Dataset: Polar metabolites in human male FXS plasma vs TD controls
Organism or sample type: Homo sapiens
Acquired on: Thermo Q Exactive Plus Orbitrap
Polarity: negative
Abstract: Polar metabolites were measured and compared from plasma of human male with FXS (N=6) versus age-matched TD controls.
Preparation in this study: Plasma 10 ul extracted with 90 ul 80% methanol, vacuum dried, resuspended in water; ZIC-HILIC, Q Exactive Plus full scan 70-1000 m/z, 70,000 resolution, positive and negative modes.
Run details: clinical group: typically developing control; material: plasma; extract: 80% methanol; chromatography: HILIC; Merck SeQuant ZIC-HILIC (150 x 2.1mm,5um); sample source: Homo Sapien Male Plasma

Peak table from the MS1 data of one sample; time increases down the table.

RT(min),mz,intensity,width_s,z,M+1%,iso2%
7.65,135.067,1.7e5,9,-,-,-
7.65,240.089,1.7e5,6,-,-,-
7.65,241.084,1.7e5,6,-,-,-
7.65,226.073,1.7e5,5,-,-,-
7.65,200.057,1.6e5,10,-,-,-
7.65,255.100,1.6e5,3,-,-,-
7.65,96.055,1.6e5,23,-,-,-
7.65,239.105,1.5e5,6,-,-,-
7.65,242.104,1.5e5,7,-,-,-
7.65,167.836,1.5e5,9,-,-,-
7.65,140.045,1.5e5,13,-,-,-
7.65,227.105,1.4e5,3,-,-,-
7.65,164.082,1.4e5,9,-,-,-
7.65,257.116,1.3e5,4,-,-,-
7.65,137.046,1.2e5,7,-,-,-
7.65,252.100,1.2e5,4,-,-,-
7.65,138.019,1.1e5,17,-,-,-
7.65,231.100,9.9e4,4,-,-,-
7.65,244.084,9.3e4,9,-,-,-
7.65,251.105,8.9e4,7,-,-,-
7.65,222.078,8.5e4,4,-,-,-
7.65,246.099,8.4e4,7,-,-,-
7.65,254.105,8.3e4,4,-,-,-
7.65,253.084,8.3e4,7,-,-,-
7.65,252.089,8.3e4,4,-,-,-
7.65,282.111,8.2e4,7,-,-,-
7.65,264.100,8.2e4,7,-,-,-
7.65,278.116,7.4e4,4,-,-,-
7.65,259.095,7.1e4,6,-,-,-
7.65,221.067,6.9e4,4,-,-,-
7.67,96.976,7.7e5,13,-,-,-
7.67,141.018,3.6e5,19,-,-,-
7.67,76.003,1.0e5,6,-,-,-
7.67,138.055,7.7e4,9,-,-,-
7.70,219.034,2.4e5,17,-,-,-
7.70,259.816,2.4e5,5,-,-,-
7.70,221.842,1.0e5,6,-,-,-
7.70,137.939,7.9e4,19,-,-,-
7.70,276.997,7.2e4,10,-,-,-
7.70,255.822,7.3e5,4,-,-,-
